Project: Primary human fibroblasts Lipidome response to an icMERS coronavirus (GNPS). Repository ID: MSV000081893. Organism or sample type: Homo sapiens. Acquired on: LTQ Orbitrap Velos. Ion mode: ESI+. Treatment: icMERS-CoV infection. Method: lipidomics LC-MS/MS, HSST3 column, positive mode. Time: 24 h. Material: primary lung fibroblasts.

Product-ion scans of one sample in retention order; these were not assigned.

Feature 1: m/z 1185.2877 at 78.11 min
1168.5312:100 1149.8124:11 1167.0649:8 1167.8563:6 1100.1606:5 837.9486:5 1039.3236:4 1157.9821:4 1129.5094:4

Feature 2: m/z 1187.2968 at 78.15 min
1169.5750:100 1170.4896:85 1171.5664:34 1055.1028:32 837.8317:27 862.0261:21 1102.1101:20 1101.2205:19 838.8964:18 1126.3075:17 1127.1752:17 656.8474:16 572.4351:14 606.7603:14 915.1039:14 1099.2621:13 877.1625:13 1093.2017:12 541.5995:12 1156.0684:12 556.8188:11 1054.1527:10

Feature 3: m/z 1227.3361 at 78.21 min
1210.5587:100 1209.4998:96 1167.2428:30 1168.2751:25 1192.4280:19 1166.4344:17 666.8260:17 1183.4636:17 967.3436:15 1112.1293:15 616.6595:15 1169.8964:14 1111.1639:13 1000.0474:13 867.0947:12 1025.1664:12 1126.3188:12 1019.8273:11 506.2019:11 1082.1827:11 1152.1694:10 1225.5825:10

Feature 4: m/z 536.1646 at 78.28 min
299.0607:100 281.0501:59 415.0350:56 149.0443:44 359.0271:16 476.8684:16 344.9749:14 167.0548:12 221.0834:10 223.0627:9 503.1052:9 417.8551:8 341.0167:8 239.0937:6

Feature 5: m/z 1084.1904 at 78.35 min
1067.2379:100 1068.2915:96 1026.0956:23 1025.2126:23 1039.3506:23 1028.2018:22 1056.1659:21 1058.5638:19 1049.4357:16 999.8932:16 1001.7640:15 1066.2142:15 458.4895:15 997.1292:13 1068.9729:12 1023.2964:12 783.7905:11 1032.2626:11 725.7654:10 967.1852:10 838.0229:9 912.7108:9

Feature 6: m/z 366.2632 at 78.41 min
348.2586:100 349.2636:59 307.3282:11 279.1936:10 309.1898:9 239.2502:9 324.1032:8 278.3254:8 240.2594:7 320.3285:7 306.3360:7 316.3882:7 254.3140:6 330.2088:6 308.1563:5 212.1609:5 238.2327:5 305.2377:5 241.1931:5 268.3343:5 221.1747:4 281.2202:4

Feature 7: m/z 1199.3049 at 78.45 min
1182.4325:100 1181.2484:74 422.3401:21 1191.4436:17 844.9756:15 1068.7538:14 1098.8008:13 1034.5880:13 638.6523:12 614.5726:12 779.0493:12 1183.3105:11 1156.5992:11 933.8535:10 1139.3413:10 1190.2568:10 812.7289:10 675.5775:9 564.8071:9 823.9995:8 830.7269:8 958.0795:8

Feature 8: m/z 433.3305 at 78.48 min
98.9840:100 210.9493:27 208.9524:18

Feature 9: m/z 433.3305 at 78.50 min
320.9845:100 322.9710:83 275.1552:35 289.2183:33 415.4109:28 416.3386:21 141.0824:20 319.0684:18 127.0742:16 322.0591:14 210.9792:12 208.9988:8 293.3373:7 324.0638:6 307.2452:6 373.2428:5 345.2564:5 99.1382:5 148.9757:5

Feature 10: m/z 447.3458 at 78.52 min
289.1636:100 141.0836:55 307.2210:31 99.0853:12 85.1004:11 431.2068:6 287.9917:5 149.0379:5

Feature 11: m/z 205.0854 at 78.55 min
149.1214:100 187.1971:55 135.0781:30 163.1435:29 159.0922:28 177.1292:28 164.0606:21 188.1591:10 143.9342:9 145.1384:7 147.1899:7 120.9388:6 172.1564:5 160.1796:5 169.1016:5 157.0316:5 121.9436:5

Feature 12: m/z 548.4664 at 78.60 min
133.0854:100 109.1014:70 305.1340:69 176.9323:63 177.1115:57 340.0192:55 269.1404:49 480.2507:47 224.1244:46 480.2146:44
